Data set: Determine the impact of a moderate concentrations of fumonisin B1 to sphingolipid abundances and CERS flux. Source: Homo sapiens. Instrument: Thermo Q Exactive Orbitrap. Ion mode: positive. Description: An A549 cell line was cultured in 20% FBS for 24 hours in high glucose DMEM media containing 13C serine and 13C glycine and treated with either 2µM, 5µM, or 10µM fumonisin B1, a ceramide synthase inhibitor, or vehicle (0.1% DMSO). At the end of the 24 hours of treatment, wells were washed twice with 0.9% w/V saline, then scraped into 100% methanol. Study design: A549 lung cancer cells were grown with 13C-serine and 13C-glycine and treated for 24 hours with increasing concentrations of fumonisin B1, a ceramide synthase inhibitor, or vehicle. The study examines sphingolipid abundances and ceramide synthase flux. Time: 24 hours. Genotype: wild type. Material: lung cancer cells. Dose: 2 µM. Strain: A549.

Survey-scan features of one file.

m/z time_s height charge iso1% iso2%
1472.049 712 3.3e6 1 85 70
724.528 712 2.3e8 1 47 18
583.508 712 1.3e7 1 41 10
1494.149 712 1.2e7 1 108 47
746.510 712 6.9e6 1 39 -
816.591 712 3.3e6 1 51 -
1526.156 712 3.1e6 1 101 -
1594.178 712 3.0e6 1 92 -
1478.154 712 2.3e6 1 79 48
610.184 713 1.6e7 1 45 29
1448.049 713 1.5e7 1 78 51
1508.105 713 4.7e6 1 70 -
706.574 713 4.2e6 1 45 -
1544.162 713 6.1e6 1 81 -
1533.165 713 2.1e6 - - -
1484.106 714 5.4e7 1 96 51
768.589 714 5.2e7 1 46 12
1528.169 714 6.5e6 1 79 51
700.528 714 5.5e6 1 50 22
744.591 714 1.9e7 1 52 13
774.542 714 5.8e6 1 53 25
571.579 714 5.1e6 1 49 -
553.568 715 1.2e7 1 36 8
1543.148 715 2.9e6 - - -
1151.366 715 2.2e6 2 125 -
760.585 715 2.6e9 1 47 12
760.304 715 8.1e8 1 31 4
777.328 715 2.7e8 1 31 5
1520.164 715 2.0e8 1 95 46
1519.597 715 3.3e7 1 62 18
820.359 715 2.6e7 1 36 12
782.283 715 1.4e7 1 33 6
1541.579 715 5.6e6 1 62 -
798.540 715 5.5e6 1 49 -
822.601 715 4.7e6 1 54 21
798.258 715 3.2e6 1 36 -
1504.167 715 2.9e6 1 75 77
1461.106 715 2.6e6 1 67 -
1536.623 716 2.9e7 1 64 24
818.606 716 4.2e6 1 61 -
1534.120 716 2.7e6 1 120 -
1531.656 716 2.0e6 - - -
792.590 716 1.5e7 1 57 -
1552.170 716 2.3e6 1 91 -
771.575 716 2.2e6 2 101 -
782.567 717 5.6e7 1 42 5
1478.117 717 2.0e7 1 97 68
1570.178 717 5.8e6 1 92 -
718.538 718 5.7e7 1 47 47
1510.122 718 2.0e7 1 76 56
577.519 718 1.5e7 1 45 10
860.616 718 8.9e6 1 55 16
609.524 719 4.2e6 1 40 -
730.574 719 3.0e6 1 44 -
750.544 719 7.1e7 1 51 21
748.586 719 2.2e7 1 41 -
735.628 719 2.9e6 1 51 -
1468.074 719 2.8e6 1 91 75
740.521 719 2.5e6 1 47 -
733.622 719 2.1e6 1 60 -
1554.185 720 3.8e6 1 85 47
1550.639 720 3.4e6 1 75 20
1508.162 720 2.7e6 1 66 25
688.528 720 2.1e6 1 50 -
1555.594 720 2.1e6 1 65 -
794.606 720 4.6e7 1 51 14
550.629 720 8.1e6 1 40 10
1533.613 720 7.5e6 1 61 20
1563.211 720 2.4e6 1 107 62
1595.181 720 2.2e6 - - -
772.525 720 2.2e6 1 56 -
774.318 721 2.3e8 1 33 5
791.344 721 4.6e7 1 31 5
1546.180 721 3.1e7 1 98 53
732.591 721 8.7e6 1 44 11
1504.132 721 7.3e6 - - -
1547.629 721 7.1e6 1 80 26
796.299 721 6.6e6 1 35 -
1536.138 721 6.2e6 1 108 69
1506.138 721 5.7e6 1 50 -
834.375 721 4.5e6 1 37 -
1580.202 721 2.8e6 1 82 -
780.590 721 2.4e6 1 43 -
803.632 722 5.8e7 1 49 12
834.601 722 3.5e7 1 52 -
808.583 722 3.1e7 1 49 -
786.601 722 8.7e8 1 49 13
1505.135 722 7.9e6 - - -
1589.227 722 3.8e6 1 106 48
824.556 722 2.5e6 1 48 -
802.626 722 2.5e6 - - -
1572.195 723 3.2e7 1 106 57
1530.147 723 1.5e7 1 97 67
1622.206 723 3.7e6 - - -
603.535 723 2.8e7 1 33 7
798.601 723 9.5e6 1 49 -
766.537 723 4.9e6 1 54 -
744.554 724 1.1e8 1 51 27
792.554 724 1.1e7 1 56 70
1488.100 724 4.2e6 1 119 105
